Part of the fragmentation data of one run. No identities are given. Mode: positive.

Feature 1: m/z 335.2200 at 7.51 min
| m/z | intensità (%) |
| ---: | ---: |
| 335.2224 | 100 |
| 333.2191 | 6 |
| 273.1800 | 6 |
| 265.0456 | 6 |
| 224.1642 | 4 |
| 219.9527 | 7 |
| 205.0775 | 5 |
| 205.0023 | 4 |
| 184.0759 | 4 |
| 165.0092 | 4 |
| 154.1223 | 5 |
| 132.9625 | 5 |
| 121.1027 | 7 |
| 107.0927 | 4 |

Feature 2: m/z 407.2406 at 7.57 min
| m/z | intensità (%) |
| ---: | ---: |
| 407.2400 | 100 |
| 405.2360 | 6 |
| 392.1661 | 5 |
| 371.1467 | 6 |
| 359.7282 | 5 |
| 344.1920 | 5 |
| 327.1578 | 5 |
| 319.0090 | 5 |
| 304.1365 | 5 |
| 184.0705 | 13 |
| 183.0463 | 5 |
| 141.0931 | 5 |
| 116.8588 | 5 |
| 85.0341 | 5 |

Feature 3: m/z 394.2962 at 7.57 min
| m/z | intensità (%) |
| ---: | ---: |
| 394.2962 | 100 |
| 380.7701 | 15 |
| 380.2880 | 9 |
| 373.0861 | 10 |
| 372.2538 | 8 |
| 371.7666 | 13 |
| 369.1929 | 10 |
| 358.0615 | 14 |
| 353.2003 | 9 |
| 338.6508 | 8 |
| 264.2733 | 8 |
| 243.0565 | 10 |
| 235.7835 | 9 |
| 85.0285 | 21 |

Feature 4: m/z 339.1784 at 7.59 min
| m/z | intensità (%) |
| ---: | ---: |
| 339.1764 | 100 |
| 337.1009 | 16 |
| 291.8981 | 7 |
| 291.1051 | 6 |
| 251.1467 | 8 |
| 229.0441 | 9 |
| 206.0416 | 8 |
| 201.0085 | 6 |
| 181.0811 | 11 |
| 161.0697 | 7 |
| 160.0284 | 7 |
| 158.9122 | 6 |
| 146.9995 | 6 |
| 80.0261 | 8 |

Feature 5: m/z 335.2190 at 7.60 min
| m/z | intensità (%) |
| ---: | ---: |
| 335.2199 | 100 |
| 333.2024 | 10 |
| 333.1318 | 4 |
| 315.1949 | 5 |
| 257.8748 | 5 |
| 249.0807 | 5 |
| 222.0114 | 5 |
| 214.1302 | 5 |
| 208.0138 | 5 |
| 197.0483 | 4 |
| 192.0564 | 5 |
| 180.0933 | 5 |
| 150.0619 | 4 |
| 112.0776 | 5 |

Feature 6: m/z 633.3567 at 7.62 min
| m/z | intensità (%) |
| ---: | ---: |
| 633.3549 | 100 |
| 571.2943 | 7 |
| 336.9535 | 5 |
| 274.1107 | 5 |
| 243.1454 | 4 |
| 186.1386 | 5 |
| 184.0713 | 12 |
| 169.1056 | 4 |
| 159.1193 | 5 |
| 145.0598 | 6 |
| 130.0881 | 7 |
| 119.0857 | 12 |
| 105.0695 | 6 |
| 85.0302 | 9 |

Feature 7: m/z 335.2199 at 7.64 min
| m/z | intensità (%) |
| ---: | ---: |
| 335.2193 | 100 |
| 333.2061 | 10 |
| 308.8843 | 4 |
| 282.0979 | 5 |
| 266.9305 | 5 |
| 253.9691 | 5 |
| 192.1458 | 4 |
| 184.0787 | 8 |
| 161.1266 | 4 |
| 149.1339 | 4 |
| 131.0045 | 4 |
| 115.0746 | 5 |
| 113.0977 | 6 |
| 81.0719 | 5 |

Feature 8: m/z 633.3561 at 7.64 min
| m/z | intensità (%) |
| ---: | ---: |
| 633.3525 | 100 |
| 630.3600 | 20 |
| 525.2704 | 20 |
| 514.6689 | 19 |
| 468.2739 | 18 |
| 455.0328 | 19 |
| 433.7581 | 20 |
| 410.2085 | 29 |
| 316.2206 | 18 |
| 207.0067 | 20 |
| 184.0735 | 53 |
| 179.1490 | 19 |
| 179.0643 | 29 |
| 166.0921 | 18 |

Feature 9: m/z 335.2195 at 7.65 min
| m/z | intensità (%) |
| ---: | ---: |
| 335.2202 | 100 |
| 333.1996 | 5 |
| 333.1644 | 4 |
| 317.2153 | 4 |
| 313.8725 | 3 |
| 303.0338 | 4 |
| 291.1497 | 8 |
| 207.1423 | 3 |
| 203.1403 | 4 |
| 133.0620 | 3 |
| 114.9494 | 3 |
| 105.0691 | 3 |
| 83.0826 | 3 |
| 82.9462 | 3 |

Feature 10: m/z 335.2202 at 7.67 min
| m/z | intensità (%) |
| ---: | ---: |
| 335.2200 | 100 |
| 333.2072 | 17 |
| 278.0148 | 9 |
| 216.9867 | 11 |
| 210.9613 | 11 |
| 185.0777 | 9 |
| 175.1295 | 13 |
| 163.1108 | 9 |
| 151.1127 | 9 |
| 147.0816 | 9 |
| 128.9910 | 10 |
| 125.0047 | 11 |
| 121.1045 | 11 |
| 87.0964 | 12 |

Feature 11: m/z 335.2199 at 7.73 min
| m/z | intensità (%) |
| ---: | ---: |
| 335.2185 | 100 |
| 333.2094 | 51 |
| 333.1757 | 13 |
| 302.1257 | 9 |
| 284.1293 | 9 |
| 280.0794 | 9 |
| 261.0660 | 8 |
| 260.0674 | 9 |
| 243.0231 | 8 |
| 236.1138 | 9 |
| 231.0774 | 8 |
| 230.8361 | 8 |
| 209.1558 | 9 |
| 189.1110 | 8 |

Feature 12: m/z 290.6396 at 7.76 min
| m/z | intensità (%) |
| ---: | ---: |
| 282.1428 | 25 |
| 244.1907 | 14 |
| 240.0994 | 18 |
| 202.0394 | 14 |
| 201.0907 | 100 |
| 184.0777 | 62 |
| 173.0980 | 51 |
| 169.0053 | 15 |
| 162.9500 | 18 |
| 145.0996 | 18 |
| 136.9312 | 50 |
| 129.0724 | 15 |
| 104.1111 | 61 |
| 93.0760 | 13 |

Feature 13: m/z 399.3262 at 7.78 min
| m/z | intensità (%) |
| ---: | ---: |
| 399.3287 | 100 |
| 397.3123 | 19 |
| 237.1860 | 10 |
| 223.1722 | 7 |
| 215.1792 | 10 |
| 175.1490 | 7 |
| 161.1331 | 9 |
| 147.1166 | 13 |
| 135.1146 | 8 |
| 133.0642 | 18 |
| 123.1221 | 6 |
| 109.1024 | 10 |
| 85.0300 | 7 |
| 81.0721 | 7 |

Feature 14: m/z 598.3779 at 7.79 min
| m/z | intensità (%) |
| ---: | ---: |
| 561.3808 | 13 |
| 498.2879 | 18 |
| 482.2831 | 15 |
| 481.2826 | 31 |
| 480.2805 | 100 |
| 462.2683 | 32 |
| 385.3497 | 11 |
| 355.2645 | 39 |
| 337.2533 | 23 |
| 184.0743 | 9 |
| 161.1331 | 14 |
| 159.1185 | 12 |
| 145.1001 | 13 |
| 126.0222 | 49 |

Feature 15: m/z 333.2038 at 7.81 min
| m/z | intensità (%) |
| ---: | ---: |
| 333.2047 | 100 |
| 331.2081 | 4 |
| 331.1712 | 5 |
| 291.2501 | 5 |
| 289.2308 | 5 |
| 265.9712 | 4 |
| 250.1575 | 6 |
| 239.0571 | 4 |
| 231.0887 | 4 |
| 223.0972 | 4 |
| 183.0571 | 6 |
| 149.0600 | 19 |
| 146.9935 | 4 |
| 135.0799 | 4 |

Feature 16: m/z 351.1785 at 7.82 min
| m/z | intensità (%) |
| ---: | ---: |
| 351.1790 | 100 |
| 344.8389 | 3 |
| 343.2894 | 3 |
| 332.6801 | 3 |
| 275.0056 | 3 |
| 265.2792 | 4 |
| 264.2640 | 15 |
| 256.0605 | 3 |
| 242.1359 | 4 |
| 233.2300 | 3 |
| 207.0058 | 3 |
| 184.0733 | 25 |
| 153.0142 | 3 |
| 135.1168 | 3 |

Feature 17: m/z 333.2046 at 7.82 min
| m/z | intensità (%) |
| ---: | ---: |
| 333.2043 | 100 |
| 331.1901 | 9 |
| 308.9086 | 15 |
| 224.0612 | 9 |
| 223.0659 | 33 |
| 202.8697 | 10 |
| 185.9556 | 9 |
| 184.0847 | 11 |
| 181.9396 | 8 |
| 181.0522 | 10 |
| 173.0572 | 11 |
| 149.0626 | 14 |
| 149.0155 | 8 |
| 117.0702 | 10 |

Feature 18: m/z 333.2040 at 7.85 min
| m/z | intensità (%) |
| ---: | ---: |
| 333.2075 | 100 |
| 331.3381 | 5 |
| 331.1511 | 11 |
| 273.1098 | 6 |
| 239.0919 | 6 |
| 239.0276 | 6 |
| 236.8492 | 6 |
| 225.0408 | 8 |
| 157.0136 | 5 |
| 152.9604 | 7 |
| 109.1030 | 5 |
| 105.0347 | 6 |
| 100.9900 | 8 |
| 79.0558 | 10 |

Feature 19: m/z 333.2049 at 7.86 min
| m/z | intensità (%) |
| ---: | ---: |
| 333.2025 | 100 |
| 315.1881 | 12 |
| 311.1930 | 14 |
| 303.1579 | 14 |
| 291.1464 | 15 |
| 285.0500 | 13 |
| 278.0941 | 14 |
| 253.9238 | 12 |
| 250.9179 | 11 |
| 217.1524 | 13 |
| 213.1286 | 12 |
| 184.0762 | 10 |
| 179.9130 | 11 |
| 149.1299 | 11 |

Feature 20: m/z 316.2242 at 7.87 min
| m/z | intensità (%) |
| ---: | ---: |
| 316.2251 | 100 |
| 310.9275 | 7 |
| 279.2370 | 8 |
| 277.1260 | 7 |
| 245.2269 | 10 |
| 242.8840 | 10 |
| 225.0552 | 8 |
| 214.9932 | 7 |
| 210.1105 | 7 |
| 198.9792 | 7 |
| 175.1465 | 6 |
| 149.0628 | 7 |
| 119.0875 | 6 |
| 101.1179 | 8 |

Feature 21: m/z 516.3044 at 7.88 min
| m/z | intensità (%) |
| ---: | ---: |
| 516.3021 | 72 |
| 512.6046 | 25 |
| 482.2666 | 21 |
| 480.2686 | 100 |
| 462.2607 | 88 |
| 457.2349 | 46 |
| 436.2354 | 23 |
| 394.7462 | 23 |
| 363.2664 | 22 |
| 352.1591 | 28 |
| 227.1413 | 32 |
| 184.0753 | 81 |
| 126.0204 | 30 |
| 104.1080 | 53 |

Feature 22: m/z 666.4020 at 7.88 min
| m/z | intensità (%) |
| ---: | ---: |
| 664.4390 | 24 |
| 664.3845 | 12 |
| 663.4227 | 10 |
| 481.2764 | 11 |
| 480.3146 | 11 |
| 480.2751 | 16 |
| 361.2695 | 13 |
| 315.1855 | 11 |
| 189.1659 | 10 |
| 185.0772 | 12 |
| 184.0738 | 100 |
| 170.0826 | 12 |
| 161.1379 | 11 |
| 145.0985 | 16 |

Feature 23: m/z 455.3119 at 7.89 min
| m/z | intensità (%) |
| ---: | ---: |
| 455.3138 | 100 |
| 453.1812 | 6 |
| 394.6926 | 6 |
| 391.6546 | 8 |
| 383.3450 | 5 |
| 379.3050 | 6 |
| 347.1327 | 6 |
| 297.0787 | 5 |
| 286.1509 | 6 |
| 279.1479 | 6 |
| 222.0871 | 5 |
| 221.9975 | 5 |
| 201.1333 | 6 |
| 184.0770 | 10 |

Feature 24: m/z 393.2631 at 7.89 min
| m/z | intensità (%) |
| ---: | ---: |
| 393.2603 | 100 |
| 391.2482 | 7 |
| 391.2110 | 8 |
| 389.7758 | 6 |
| 380.2715 | 21 |
| 371.2670 | 17 |
| 335.1613 | 7 |
| 317.1417 | 7 |
| 287.1519 | 7 |
| 239.2421 | 6 |
| 205.0041 | 6 |
| 184.0744 | 9 |
| 162.9433 | 7 |
| 94.0769 | 7 |

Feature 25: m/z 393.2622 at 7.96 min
| m/z | intensità (%) |
| ---: | ---: |
| 393.2632 | 100 |
| 390.7647 | 9 |
| 386.7402 | 9 |
| 380.7705 | 16 |
| 377.0676 | 10 |
| 371.7685 | 29 |
| 371.2693 | 40 |
| 367.1575 | 9 |
| 317.0902 | 13 |
| 230.0883 | 9 |
| 229.0696 | 11 |
| 198.9691 | 11 |
| 184.0716 | 20 |
| 149.0988 | 11 |

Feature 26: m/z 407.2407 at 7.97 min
| m/z | intensità (%) |
| ---: | ---: |
| 407.2402 | 100 |
| 389.2297 | 9 |
| 356.2786 | 2 |
| 333.1556 | 2 |
| 328.9579 | 2 |
| 269.1405 | 5 |
| 254.7935 | 2 |
| 253.1148 | 2 |
| 240.1054 | 3 |
| 209.0377 | 2 |
| 184.0750 | 12 |
| 161.0494 | 2 |
| 148.0921 | 2 |
| 103.0769 | 2 |

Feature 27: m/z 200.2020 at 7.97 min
| m/z | intensità (%) |
| ---: | ---: |
| 200.2006 | 100 |
| 176.9689 | 7 |
| 156.1417 | 6 |
| 156.0073 | 7 |
| 151.0869 | 7 |
| 149.0556 | 6 |
| 133.9858 | 7 |
| 130.0085 | 6 |
| 116.9601 | 8 |
| 112.9376 | 10 |
| 102.0898 | 11 |
| 100.0756 | 5 |
| 88.0772 | 15 |
| 79.0560 | 6 |

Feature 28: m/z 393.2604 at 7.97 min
| m/z | intensità (%) |
| ---: | ---: |
| 391.2458 | 71 |
| 383.2265 | 41 |
| 380.2737 | 33 |
| 372.2597 | 36 |
| 371.7656 | 56 |
| 371.2638 | 100 |
| 348.9884 | 27 |
| 339.6629 | 25 |
| 337.2089 | 29 |
| 314.2786 | 37 |
| 287.1160 | 23 |
| 210.9734 | 24 |
| 203.0129 | 24 |
| 166.0650 | 45 |

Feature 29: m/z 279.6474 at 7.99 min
| m/z | intensità (%) |
| ---: | ---: |
| 271.1436 | 10 |
| 263.2364 | 14 |
| 240.1006 | 100 |
| 210.9650 | 11 |
| 184.0730 | 40 |
| 181.0280 | 13 |
| 167.0413 | 9 |
| 166.0632 | 15 |
| 162.9436 | 9 |
| 124.9996 | 18 |
| 112.9927 | 16 |
| 104.1091 | 17 |
| 86.0971 | 37 |
| 81.0725 | 8 |

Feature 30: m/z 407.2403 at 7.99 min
| m/z | intensità (%) |
| ---: | ---: |
| 407.2425 | 100 |
| 405.6918 | 6 |
| 405.2228 | 13 |
| 389.2298 | 16 |
| 367.2320 | 5 |
| 359.0795 | 7 |
| 348.1135 | 6 |
| 337.2021 | 9 |
| 320.2039 | 5 |
| 266.0838 | 6 |
| 251.1239 | 5 |
| 240.0958 | 6 |
| 186.1032 | 5 |
| 184.0751 | 18 |

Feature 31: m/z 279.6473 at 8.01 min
| m/z | intensità (%) |
| ---: | ---: |
| 240.1019 | 100 |
| 222.0857 | 11 |
| 203.0617 | 12 |
| 184.0751 | 50 |
| 177.1541 | 10 |
| 176.0493 | 10 |
| 166.0683 | 18 |
| 161.7980 | 12 |
| 136.9322 | 20 |
| 125.0001 | 57 |
| 118.9196 | 18 |
| 104.1063 | 18 |
| 100.0800 | 13 |
| 86.0982 | 18 |

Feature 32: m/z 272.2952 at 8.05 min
| m/z | intensità (%) |
| ---: | ---: |
| 272.2932 | 100 |
| 254.2843 | 10 |
| 236.2061 | 5 |
| 231.9884 | 4 |
| 213.1087 | 5 |
| 209.0394 | 5 |
| 195.9110 | 8 |
| 195.1059 | 5 |
| 186.0758 | 4 |
| 182.0802 | 4 |
| 136.9265 | 5 |
| 115.0766 | 5 |
| 95.0877 | 4 |
| 83.0866 | 4 |

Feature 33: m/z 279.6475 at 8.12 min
| m/z | intensità (%) |
| ---: | ---: |
| 240.1040 | 23 |
| 184.0749 | 100 |
| 180.9587 | 15 |
| 162.9476 | 22 |
| 154.9430 | 17 |
| 136.9324 | 16 |
| 131.0028 | 16 |
| 124.9999 | 24 |
| 118.9222 | 18 |
| 112.9906 | 25 |
| 104.1082 | 75 |
| 95.0868 | 14 |
| 86.0976 | 23 |
| 81.0708 | 16 |

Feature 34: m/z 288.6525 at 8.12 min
| m/z | intensità (%) |
| ---: | ---: |
| 287.1346 | 23 |
| 256.0023 | 70 |
| 240.1002 | 75 |
| 214.9398 | 27 |
| 188.9257 | 18 |
| 184.0734 | 100 |
| 181.0250 | 27 |
| 125.0008 | 16 |
| 104.1058 | 19 |
| 95.0851 | 17 |
| 93.0682 | 15 |
| 91.0587 | 19 |
| 86.0971 | 44 |
| 81.0720 | 14 |

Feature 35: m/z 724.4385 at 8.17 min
| m/z | intensità (%) |
| ---: | ---: |
| 724.4423 | 32 |
| 722.4362 | 4 |
| 706.4331 | 2 |
| 689.4180 | 2 |
| 688.4281 | 4 |
| 671.4065 | 3 |
| 670.4046 | 5 |
| 496.3463 | 2 |
| 186.0773 | 2 |
| 185.0793 | 5 |
| 184.0742 | 100 |
| 125.0025 | 8 |
| 104.1084 | 3 |

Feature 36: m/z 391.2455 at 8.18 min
| m/z | intensità (%) |
| ---: | ---: |
| 391.2463 | 100 |
| 380.7618 | 24 |
| 380.2707 | 50 |
| 371.2681 | 47 |
| 350.7782 | 16 |
| 265.0712 | 14 |
| 261.1872 | 15 |
| 258.0440 | 30 |
| 227.1965 | 14 |
| 184.0736 | 25 |
| 167.0374 | 18 |
| 149.0230 | 14 |
| 129.0592 | 15 |
| 111.0463 | 15 |

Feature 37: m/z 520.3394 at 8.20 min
| m/z | intensità (%) |
| ---: | ---: |
| 520.3387 | 88 |
| 518.3227 | 100 |
| 502.3289 | 4 |
| 460.2470 | 6 |
| 459.2482 | 22 |
| 314.2791 | 8 |
| 313.2734 | 22 |
| 258.1117 | 4 |
| 185.0777 | 5 |
| 184.0737 | 67 |
| 146.9828 | 29 |
| 125.0011 | 7 |
| 104.1084 | 28 |
| 86.0974 | 8 |

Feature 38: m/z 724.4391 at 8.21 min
| m/z | intensità (%) |
| ---: | ---: |
| 724.4445 | 20 |
| 722.4365 | 11 |
| 721.4784 | 4 |
| 706.4260 | 3 |
| 688.4156 | 4 |
| 601.9540 | 3 |
| 518.3228 | 3 |
| 391.2502 | 4 |
| 313.2620 | 4 |
| 227.2029 | 4 |
| 184.0746 | 100 |
| 125.0000 | 11 |
| 104.1075 | 6 |
| 86.0983 | 8 |

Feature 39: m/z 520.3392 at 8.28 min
| m/z | intensità (%) |
| ---: | ---: |
| 520.3358 | 95 |
| 518.3280 | 14 |
| 502.3310 | 8 |
| 498.9931 | 6 |
| 478.3228 | 6 |
| 459.2697 | 9 |
| 360.1719 | 5 |
| 203.0617 | 6 |
| 184.0740 | 100 |
| 157.0838 | 6 |
| 146.9826 | 15 |
| 125.0013 | 14 |
| 110.9761 | 6 |
| 104.1083 | 38 |

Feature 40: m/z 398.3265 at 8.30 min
| m/z | intensità (%) |
| ---: | ---: |
| 398.3263 | 100 |
| 396.3222 | 7 |
| 388.2567 | 10 |
| 380.3118 | 11 |
| 379.2423 | 7 |
| 363.1989 | 7 |
| 337.2078 | 16 |
| 297.3045 | 10 |
| 296.2932 | 40 |
| 279.1873 | 7 |
| 205.0447 | 7 |
| 184.0737 | 33 |
| 124.9984 | 14 |
| 85.0316 | 11 |

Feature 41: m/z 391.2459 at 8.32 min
| m/z | intensità (%) |
| ---: | ---: |
| 391.2428 | 100 |
| 382.2660 | 3 |
| 380.7751 | 9 |
| 380.2807 | 11 |
| 372.7665 | 5 |
| 372.2662 | 3 |
| 371.2644 | 16 |
| 368.2452 | 3 |
| 313.1178 | 3 |
| 264.2701 | 5 |
| 248.1463 | 3 |
| 184.0738 | 6 |
| 162.9476 | 3 |
| 85.0672 | 3 |

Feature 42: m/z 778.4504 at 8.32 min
| m/z | intensità (%) |
| ---: | ---: |
| 778.4528 | 22 |
| 776.4354 | 9 |
| 774.4601 | 2 |
| 760.4526 | 3 |
| 736.0380 | 3 |
| 476.3050 | 3 |
| 440.2267 | 2 |
| 241.0697 | 2 |
| 185.0745 | 6 |
| 184.0742 | 100 |
| 146.9823 | 2 |
| 125.0010 | 11 |
| 104.1082 | 2 |
| 86.0994 | 3 |

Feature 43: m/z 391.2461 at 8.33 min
| m/z | intensità (%) |
| ---: | ---: |
| 391.2463 | 100 |
| 389.2085 | 6 |
| 380.7747 | 8 |
| 380.2721 | 19 |
| 371.2671 | 21 |
| 362.2671 | 5 |
| 316.0729 | 7 |
| 313.6689 | 5 |
| 223.0644 | 8 |
| 217.1583 | 16 |
| 202.1102 | 5 |
| 162.9465 | 6 |
| 157.0191 | 5 |
| 104.1081 | 6 |

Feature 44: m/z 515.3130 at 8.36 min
| m/z | intensità (%) |
| ---: | ---: |
| 515.3131 | 100 |
| 485.7772 | 5 |
| 478.3280 | 7 |
| 460.2494 | 7 |
| 459.2483 | 50 |
| 314.2776 | 3 |
| 313.2736 | 12 |
| 184.0740 | 5 |
| 180.9589 | 3 |
| 162.9476 | 6 |
| 146.9824 | 10 |
| 105.1105 | 3 |
| 104.1078 | 68 |
| 86.0979 | 10 |

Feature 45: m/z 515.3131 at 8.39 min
| m/z | intensità (%) |
| ---: | ---: |
| 515.3130 | 100 |
| 478.3278 | 6 |
| 460.2489 | 5 |
| 459.2481 | 40 |
| 314.2783 | 4 |
| 313.2754 | 13 |
| 192.9588 | 3 |
| 184.0715 | 6 |
| 180.9584 | 5 |
| 162.9466 | 4 |
| 146.9832 | 6 |
| 105.1113 | 6 |
| 104.1081 | 54 |
| 86.0974 | 4 |

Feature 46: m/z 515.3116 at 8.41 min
| m/z | intensità (%) |
| ---: | ---: |
| 515.3130 | 64 |
| 463.2716 | 8 |
| 462.2648 | 14 |
| 460.2492 | 15 |
| 459.2487 | 50 |
| 319.2284 | 7 |
| 313.2700 | 21 |
| 184.0738 | 8 |
| 180.9534 | 7 |
| 163.0122 | 9 |
| 146.9846 | 7 |
| 126.0239 | 10 |
| 104.1075 | 100 |
| 86.0999 | 8 |

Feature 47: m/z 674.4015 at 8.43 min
| m/z | intensità (%) |
| ---: | ---: |
| 674.4013 | 47 |
| 672.5059 | 4 |
| 653.3453 | 4 |
| 570.2512 | 4 |
| 526.7821 | 3 |
| 367.2006 | 6 |
| 318.2452 | 8 |
| 212.0480 | 3 |
| 185.0797 | 4 |
| 184.0740 | 100 |
| 126.0261 | 3 |
| 124.9992 | 3 |
| 104.1130 | 4 |
| 99.0437 | 5 |

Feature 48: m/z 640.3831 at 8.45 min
| m/z | intensità (%) |
| ---: | ---: |
| 640.3768 | 5 |
| 638.3678 | 13 |
| 637.4012 | 3 |
| 624.3583 | 3 |
| 623.3785 | 10 |
| 622.3727 | 36 |
| 499.3286 | 2 |
| 186.0769 | 2 |
| 185.0782 | 9 |
| 184.0750 | 100 |
| 165.0911 | 6 |
| 124.9985 | 9 |
| 86.0972 | 4 |

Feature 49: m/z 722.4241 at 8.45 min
| m/z | intensità (%) |
| ---: | ---: |
| 722.4194 | 24 |
| 720.4407 | 4 |
| 720.4015 | 6 |
| 719.4039 | 3 |
| 542.4937 | 2 |
| 185.0758 | 11 |
| 184.0741 | 100 |
| 125.0012 | 8 |
| 104.1093 | 3 |
| 86.0971 | 5 |

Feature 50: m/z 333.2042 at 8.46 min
| m/z | intensità (%) |
| ---: | ---: |
| 333.2045 | 100 |
| 317.1893 | 4 |
| 315.1929 | 13 |
| 285.8551 | 3 |
| 266.0395 | 3 |
| 265.1994 | 3 |
| 254.8734 | 3 |
| 240.0986 | 4 |
| 233.1215 | 3 |
| 213.9710 | 4 |
| 181.0583 | 3 |
| 123.0834 | 4 |
| 115.1215 | 3 |
| 111.1160 | 3 |

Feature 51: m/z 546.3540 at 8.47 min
| m/z | intensità (%) |
| ---: | ---: |
| 546.3539 | 100 |
| 544.3284 | 77 |
| 528.3419 | 12 |
| 527.5040 | 15 |
| 526.4943 | 10 |
| 509.4969 | 10 |
| 459.2476 | 10 |
| 387.7635 | 11 |
| 339.2898 | 26 |
| 184.0744 | 73 |
| 146.9821 | 11 |
| 125.0005 | 10 |
| 104.1073 | 36 |
| 86.0979 | 16 |

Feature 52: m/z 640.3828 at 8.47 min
| m/z | intensità (%) |
| ---: | ---: |
| 638.3667 | 36 |
| 637.3934 | 7 |
| 624.3723 | 3 |
| 623.3737 | 5 |
| 622.3706 | 18 |
| 333.2049 | 9 |
| 315.2002 | 2 |
| 186.0780 | 2 |
| 185.0766 | 9 |
| 184.0741 | 100 |
| 165.0907 | 3 |
| 125.0013 | 3 |
| 86.0970 | 3 |

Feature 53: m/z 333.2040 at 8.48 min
| m/z | intensità (%) |
| ---: | ---: |
| 333.2039 | 100 |
| 316.1969 | 3 |
| 315.1949 | 18 |
| 313.1713 | 4 |
| 287.2392 | 4 |
| 286.1574 | 6 |
| 275.0080 | 4 |
| 271.2228 | 4 |
| 211.1520 | 4 |
| 195.1055 | 3 |
| 163.0770 | 4 |
| 158.8605 | 4 |
| 118.9233 | 3 |
| 104.1097 | 4 |

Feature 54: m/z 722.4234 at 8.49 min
| m/z | intensità (%) |
| ---: | ---: |
| 722.4255 | 31 |
| 720.5342 | 4 |
| 720.4156 | 8 |
| 720.3528 | 3 |
| 719.5515 | 4 |
| 719.3973 | 4 |
| 718.5328 | 8 |
| 702.4068 | 4 |
| 666.4921 | 3 |
| 542.4891 | 3 |
| 185.0790 | 9 |
| 184.0745 | 100 |
| 124.9998 | 6 |
| 104.1083 | 3 |

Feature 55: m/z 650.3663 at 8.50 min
| m/z | intensità (%) |
| ---: | ---: |
| 650.3683 | 48 |
| 475.3397 | 5 |
| 185.0792 | 8 |
| 184.0743 | 100 |
| 125.0012 | 7 |
| 86.0959 | 3 |

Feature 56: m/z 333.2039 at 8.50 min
| m/z | intensità (%) |
| ---: | ---: |
| 333.2058 | 100 |
| 315.2003 | 20 |
| 286.9385 | 7 |
| 269.8677 | 8 |
| 258.9354 | 7 |
| 243.0125 | 8 |
| 241.1862 | 8 |
| 237.9890 | 7 |
| 227.1974 | 6 |
| 215.9920 | 10 |
| 195.1008 | 10 |
| 193.0850 | 7 |
| 185.0838 | 8 |
| 109.0990 | 6 |

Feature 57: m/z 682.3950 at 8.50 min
| m/z | intensità (%) |
| ---: | ---: |
| 682.4022 | 10 |
| 680.4203 | 5 |
| 679.4279 | 3 |
| 665.4187 | 5 |
| 664.4227 | 10 |
| 644.3895 | 4 |
| 185.0756 | 5 |
| 184.0743 | 100 |
| 125.0006 | 7 |
| 104.1066 | 5 |
| 86.0974 | 5 |

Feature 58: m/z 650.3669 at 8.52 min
| m/z | intensità (%) |
| ---: | ---: |
| 650.3655 | 38 |
| 648.3828 | 2 |
| 185.0755 | 4 |
| 184.0746 | 100 |
| 125.0010 | 10 |
| 86.0969 | 3 |

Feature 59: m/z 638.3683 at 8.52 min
| m/z | intensità (%) |
| ---: | ---: |
| 638.3713 | 18 |
| 636.3853 | 15 |
| 186.0794 | 2 |
| 185.0750 | 7 |
| 184.0742 | 100 |
| 124.9997 | 6 |
| 86.0977 | 2 |

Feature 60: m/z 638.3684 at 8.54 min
| m/z | intensità (%) |
| ---: | ---: |
| 638.3660 | 17 |
| 636.3898 | 22 |
| 185.0780 | 6 |
| 184.0743 | 100 |
| 165.0922 | 4 |
| 125.0001 | 7 |
| 86.0987 | 3 |

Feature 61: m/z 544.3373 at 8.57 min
| m/z | intensità (%) |
| ---: | ---: |
| 544.3378 | 100 |
| 542.3334 | 9 |
| 541.8314 | 24 |
| 541.3271 | 27 |
| 486.2651 | 11 |
| 485.2634 | 55 |
| 340.2925 | 5 |
| 339.2920 | 9 |
| 321.2113 | 4 |
| 180.9600 | 5 |
| 146.9824 | 8 |
| 124.9992 | 4 |
| 104.1081 | 61 |
| 86.0980 | 7 |

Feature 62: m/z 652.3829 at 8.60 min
| m/z | intensità (%) |
| ---: | ---: |
| 652.3853 | 33 |
| 650.4005 | 10 |
| 635.4086 | 4 |
| 634.4089 | 7 |
| 186.0756 | 3 |
| 185.0773 | 8 |
| 184.0742 | 100 |
| 125.0011 | 7 |
| 86.0965 | 3 |

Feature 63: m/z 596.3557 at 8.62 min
| m/z | intensità (%) |
| ---: | ---: |
| 596.3528 | 61 |
| 594.3637 | 4 |
| 565.2752 | 3 |
| 536.2357 | 3 |
| 479.3340 | 4 |
| 318.1017 | 3 |
| 278.8262 | 3 |
| 186.0838 | 4 |
| 185.0743 | 7 |
| 184.0751 | 100 |
| 125.0008 | 11 |
| 104.1098 | 7 |
| 97.1026 | 4 |
| 89.0602 | 5 |

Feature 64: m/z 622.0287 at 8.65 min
| m/z | intensità (%) |
| ---: | ---: |
| 622.0290 | 100 |
| 620.3929 | 4 |
| 558.0102 | 5 |
| 540.0052 | 11 |
| 478.3268 | 3 |
| 475.9941 | 4 |
| 393.9744 | 6 |
| 289.9421 | 4 |
| 274.9331 | 3 |
| 248.9178 | 4 |
| 246.9210 | 3 |
| 245.9376 | 4 |
| 228.9133 | 3 |
| 184.0735 | 37 |

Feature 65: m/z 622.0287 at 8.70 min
| m/z | intensità (%) |
| ---: | ---: |
| 622.0283 | 100 |
| 540.0056 | 6 |
| 477.9845 | 5 |
| 475.9960 | 4 |
| 455.9875 | 3 |
| 393.9749 | 3 |
| 351.9649 | 4 |
| 289.9430 | 3 |
| 269.9373 | 3 |
| 247.9354 | 4 |
| 227.9271 | 4 |
| 204.9722 | 3 |
| 184.0735 | 38 |
| 125.0007 | 3 |

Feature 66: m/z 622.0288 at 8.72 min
| m/z | intensità (%) |
| ---: | ---: |
| 622.0291 | 100 |
| 620.3640 | 3 |
| 540.0062 | 9 |
| 477.9817 | 3 |
| 393.9708 | 3 |
| 309.9524 | 4 |
| 291.9375 | 3 |
| 290.9275 | 3 |
| 289.9420 | 4 |
| 269.9361 | 3 |
| 246.9225 | 6 |
| 245.9374 | 4 |
| 227.9268 | 4 |
| 184.0752 | 21 |

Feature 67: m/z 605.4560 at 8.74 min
| m/z | intensità (%) |
| ---: | ---: |
| 605.4603 | 27 |
| 602.3524 | 22 |
| 587.4420 | 8 |
| 543.2761 | 5 |
| 465.3132 | 5 |
| 445.7616 | 7 |
| 303.2335 | 5 |
| 303.2119 | 5 |
| 283.1254 | 5 |
| 281.1029 | 5 |
| 184.0738 | 100 |
| 167.0840 | 5 |
| 161.0959 | 8 |
| 121.0636 | 5 |

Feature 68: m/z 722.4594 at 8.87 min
| m/z | intensità (%) |
| ---: | ---: |
| 722.4606 | 28 |
| 720.4455 | 7 |
| 719.4249 | 3 |
| 185.0774 | 5 |
| 184.0745 | 100 |
| 125.0014 | 6 |
| 86.0987 | 3 |

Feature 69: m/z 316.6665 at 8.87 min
| m/z | intensità (%) |
| ---: | ---: |
| 273.2757 | 9 |
| 191.0247 | 58 |
| 173.0145 | 82 |
| 163.0161 | 11 |
| 155.0041 | 100 |
| 150.0609 | 9 |
| 149.0639 | 9 |
| 149.0109 | 8 |
| 139.0334 | 9 |
| 136.9912 | 8 |
| 124.9994 | 15 |
| 112.9902 | 20 |
| 112.1233 | 9 |
| 86.0978 | 26 |

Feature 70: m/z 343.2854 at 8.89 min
| m/z | intensità (%) |
| ---: | ---: |
| 341.2587 | 14 |
| 301.1416 | 24 |
| 265.2716 | 11 |
| 264.2663 | 48 |
| 256.2748 | 12 |
| 191.0470 | 9 |
| 185.0755 | 11 |
| 184.0738 | 100 |
| 166.1671 | 10 |
| 151.1506 | 20 |
| 128.9645 | 10 |
| 124.9976 | 9 |
| 95.0891 | 10 |
| 87.1033 | 9 |

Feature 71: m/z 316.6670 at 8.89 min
| m/z | intensità (%) |
| ---: | ---: |
| 283.2637 | 23 |
| 274.1561 | 18 |
| 236.1347 | 25 |
| 222.1019 | 18 |
| 191.0213 | 100 |
| 184.0740 | 20 |
| 173.0138 | 86 |
| 163.0183 | 18 |
| 155.0032 | 100 |
| 149.0601 | 51 |
| 139.0322 | 22 |
| 113.9965 | 21 |
| 105.0346 | 20 |
| 86.0982 | 49 |

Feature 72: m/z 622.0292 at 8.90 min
| m/z | intensità (%) |
| ---: | ---: |
| 622.0296 | 60 |
| 558.0247 | 3 |
| 540.0017 | 5 |
| 393.9685 | 2 |
| 311.9474 | 3 |
| 247.9306 | 2 |
| 185.0754 | 3 |
| 184.0745 | 100 |
| 125.0012 | 7 |

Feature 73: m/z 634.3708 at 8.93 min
| m/z | intensità (%) |
| ---: | ---: |
| 634.3738 | 22 |
| 301.1423 | 3 |
| 185.0784 | 7 |
| 184.0740 | 100 |
| 125.0003 | 10 |
| 86.0973 | 4 |

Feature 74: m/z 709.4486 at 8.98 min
| m/z | intensità (%) |
| ---: | ---: |
| 709.4480 | 3 |
| 707.4366 | 2 |
| 706.5838 | 2 |
| 706.4235 | 7 |
| 659.4121 | 6 |
| 658.4093 | 19 |
| 186.0780 | 6 |
| 185.0766 | 10 |
| 184.0741 | 100 |
| 125.0001 | 6 |

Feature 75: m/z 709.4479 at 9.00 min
| m/z | intensità (%) |
| ---: | ---: |
| 707.4301 | 6 |
| 706.4284 | 12 |
| 705.5854 | 3 |
| 660.4188 | 4 |
| 659.4122 | 7 |
| 658.4086 | 18 |
| 186.0789 | 4 |
| 185.0762 | 11 |
| 184.0739 | 100 |
| 166.0621 | 2 |
| 125.0013 | 6 |

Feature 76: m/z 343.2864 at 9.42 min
| m/z | intensità (%) |
| ---: | ---: |
| 341.3069 | 19 |
| 341.2675 | 25 |
| 341.1849 | 16 |
| 275.2022 | 19 |
| 265.2718 | 26 |
| 264.2676 | 100 |
| 184.0741 | 69 |
| 125.0005 | 26 |
| 111.0841 | 17 |
| 104.1075 | 22 |
| 99.0464 | 14 |
| 86.0981 | 11 |
| 83.0895 | 13 |
| 77.0055 | 12 |

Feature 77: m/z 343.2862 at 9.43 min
| m/z | intensità (%) |
| ---: | ---: |
| 341.2676 | 38 |
| 341.1525 | 13 |
| 332.2278 | 11 |
| 275.1986 | 11 |
| 264.2750 | 27 |
| 256.2622 | 24 |
| 231.0347 | 12 |
| 227.0604 | 20 |
| 195.0500 | 14 |
| 185.0871 | 9 |
| 184.9417 | 11 |
| 184.0737 | 100 |
| 166.0672 | 13 |
| 114.9829 | 10 |

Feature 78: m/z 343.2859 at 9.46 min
| m/z | intensità (%) |
| ---: | ---: |
| 341.2671 | 24 |
| 341.1667 | 9 |
| 323.6988 | 9 |
| 293.2111 | 14 |
| 264.2676 | 48 |
| 256.2616 | 10 |
| 255.0912 | 8 |
| 230.0777 | 9 |
| 184.0769 | 100 |
| 124.9955 | 9 |
| 109.1035 | 7 |
| 103.0889 | 12 |
| 97.1027 | 13 |
| 77.0065 | 19 |

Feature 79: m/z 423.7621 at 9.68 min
| m/z | intensità (%) |
| ---: | ---: |
| 423.7628 | 100 |
| 388.2084 | 16 |
| 387.2068 | 55 |
| 370.2006 | 16 |
| 369.1945 | 47 |
| 351.1863 | 37 |
| 343.1981 | 11 |
| 333.1765 | 18 |
| 287.1169 | 26 |
| 269.1079 | 33 |
| 251.0971 | 20 |
| 184.0732 | 24 |
| 163.0152 | 19 |
| 86.0984 | 17 |

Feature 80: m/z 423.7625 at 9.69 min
| m/z | intensità (%) |
| ---: | ---: |
| 423.7618 | 100 |
| 388.2106 | 12 |
| 387.2077 | 66 |
| 369.1942 | 44 |
| 351.1857 | 13 |
| 333.1775 | 12 |
| 269.1089 | 11 |
| 247.0841 | 15 |
| 229.0754 | 13 |
| 211.0650 | 8 |
| 184.0730 | 16 |
| 163.0151 | 21 |
| 125.0005 | 11 |
| 86.0971 | 15 |

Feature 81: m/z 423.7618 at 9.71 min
| m/z | intensità (%) |
| ---: | ---: |
| 423.7622 | 100 |
| 419.2601 | 11 |
| 388.2109 | 14 |
| 387.2046 | 63 |
| 369.1934 | 24 |
| 351.1855 | 28 |
| 333.1703 | 11 |
| 269.1049 | 8 |
| 247.0857 | 22 |
| 229.0748 | 26 |
| 211.0649 | 21 |
| 163.0163 | 16 |
| 124.9998 | 12 |
| 86.0968 | 20 |

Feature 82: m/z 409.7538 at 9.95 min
| m/z | intensità (%) |
| ---: | ---: |
| 371.2654 | 16 |
| 363.2272 | 12 |
| 359.1910 | 27 |
| 342.1857 | 32 |
| 341.1790 | 100 |
| 337.2061 | 21 |
| 331.2162 | 11 |
| 317.1029 | 8 |
| 313.2115 | 10 |
| 184.0725 | 19 |
| 163.0150 | 10 |
| 162.9466 | 7 |
| 125.0000 | 20 |
| 86.0984 | 9 |

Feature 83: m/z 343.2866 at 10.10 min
| m/z | intensità (%) |
| ---: | ---: |
| 343.2847 | 13 |
| 341.1582 | 7 |
| 265.2734 | 12 |
| 264.2700 | 34 |
| 221.2385 | 11 |
| 185.0748 | 6 |
| 184.0758 | 100 |
| 124.9983 | 5 |
| 124.1158 | 5 |
| 113.1353 | 6 |
| 113.0618 | 8 |
| 104.1086 | 7 |
| 93.0703 | 7 |
| 86.0979 | 8 |

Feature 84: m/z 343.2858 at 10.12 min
| m/z | intensità (%) |
| ---: | ---: |
| 264.2649 | 63 |
| 261.0146 | 12 |
| 208.2024 | 11 |
| 202.9997 | 12 |
| 195.1149 | 13 |
| 188.9314 | 15 |
| 184.0756 | 100 |
| 178.1204 | 13 |
| 166.0626 | 13 |
| 139.0722 | 13 |
| 125.0008 | 49 |
| 107.0856 | 11 |
| 95.0868 | 13 |
| 86.0984 | 13 |

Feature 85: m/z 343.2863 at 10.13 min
| m/z | intensità (%) |
| ---: | ---: |
| 341.2414 | 12 |
| 341.2008 | 11 |
| 265.2708 | 20 |
| 264.2653 | 70 |
| 256.2653 | 20 |
| 247.2443 | 14 |
| 243.9063 | 9 |
| 237.0828 | 10 |
| 203.1514 | 13 |
| 186.0750 | 10 |
| 185.0780 | 26 |
| 184.0733 | 100 |
| 149.1030 | 10 |
| 105.0315 | 10 |

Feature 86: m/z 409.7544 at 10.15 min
| m/z | intensità (%) |
| ---: | ---: |
| 380.2653 | 22 |
| 363.2347 | 15 |
| 345.2108 | 39 |
| 343.1882 | 13 |
| 342.1829 | 52 |
| 341.1805 | 100 |
| 335.1577 | 16 |
| 331.2170 | 13 |
| 319.1971 | 12 |
| 205.0503 | 16 |
| 184.0743 | 56 |
| 163.0186 | 32 |
| 162.9500 | 17 |
| 86.0977 | 38 |

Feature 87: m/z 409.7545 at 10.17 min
| m/z | intensità (%) |
| ---: | ---: |
| 407.2742 | 13 |
| 371.7668 | 11 |
| 371.2633 | 24 |
| 360.1924 | 7 |
| 345.2136 | 16 |
| 343.1782 | 8 |
| 342.1693 | 8 |
| 341.1797 | 100 |
| 331.2192 | 7 |
| 184.0744 | 24 |
| 163.0181 | 16 |
| 162.9581 | 7 |
| 125.0007 | 16 |
| 86.0950 | 13 |

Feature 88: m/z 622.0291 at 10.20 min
| m/z | intensità (%) |
| ---: | ---: |
| 622.0276 | 100 |
| 620.4579 | 4 |
| 619.4442 | 4 |
| 540.0015 | 5 |
| 393.9705 | 4 |
| 351.9554 | 3 |
| 254.9295 | 4 |
| 250.9134 | 4 |
| 247.9303 | 4 |
| 246.9243 | 4 |
| 227.9241 | 5 |
| 184.0740 | 33 |
| 165.0952 | 3 |
| 124.9993 | 3 |

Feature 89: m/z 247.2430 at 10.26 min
| m/z | intensità (%) |
| ---: | ---: |
| 247.2426 | 100 |
| 221.1488 | 7 |
| 212.1413 | 6 |
| 203.1414 | 9 |
| 194.1308 | 9 |
| 190.1362 | 5 |
| 177.1668 | 9 |
| 149.1438 | 4 |
| 135.1191 | 17 |
| 124.0905 | 12 |
| 121.1032 | 17 |
| 109.1008 | 17 |
| 107.0872 | 5 |
| 95.0866 | 8 |

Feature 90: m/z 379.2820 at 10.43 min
| m/z | intensità (%) |
| ---: | ---: |
| 379.2862 | 100 |
| 338.3449 | 17 |
| 334.1582 | 13 |
| 311.1577 | 15 |
| 295.1999 | 14 |
| 248.0898 | 14 |
| 245.1241 | 14 |
| 204.1301 | 14 |
| 184.0749 | 17 |
| 184.0212 | 19 |
| 181.0820 | 12 |
| 174.9799 | 21 |
| 164.0259 | 14 |
| 150.9755 | 14 |

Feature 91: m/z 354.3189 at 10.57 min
| m/z | intensità (%) |
| ---: | ---: |
| 354.3224 | 28 |
| 349.3238 | 19 |
| 331.3013 | 55 |
| 313.2925 | 33 |
| 295.2884 | 11 |
| 265.2654 | 8 |
| 264.2717 | 85 |
| 184.0740 | 100 |
| 166.0668 | 11 |
| 145.1054 | 9 |
| 129.0768 | 9 |
| 125.0027 | 19 |
| 99.0654 | 16 |
| 95.0160 | 13 |

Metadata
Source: Mus musculus
Acquired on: maXis 4G
Study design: Plasma from portal vein and peripheral blood of germ-free and specific-pathogen-free mice was profiled to see how the gut microbiota shapes circulating metabolites such as bile acids. Each sample was run undiluted and at 10x dilution.
Preparation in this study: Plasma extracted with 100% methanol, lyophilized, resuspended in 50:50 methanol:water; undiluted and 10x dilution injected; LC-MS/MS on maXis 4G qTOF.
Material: portal vein blood plasma
Dose: undiluted
Setting: germ-free
Extract: methanol
Dataset: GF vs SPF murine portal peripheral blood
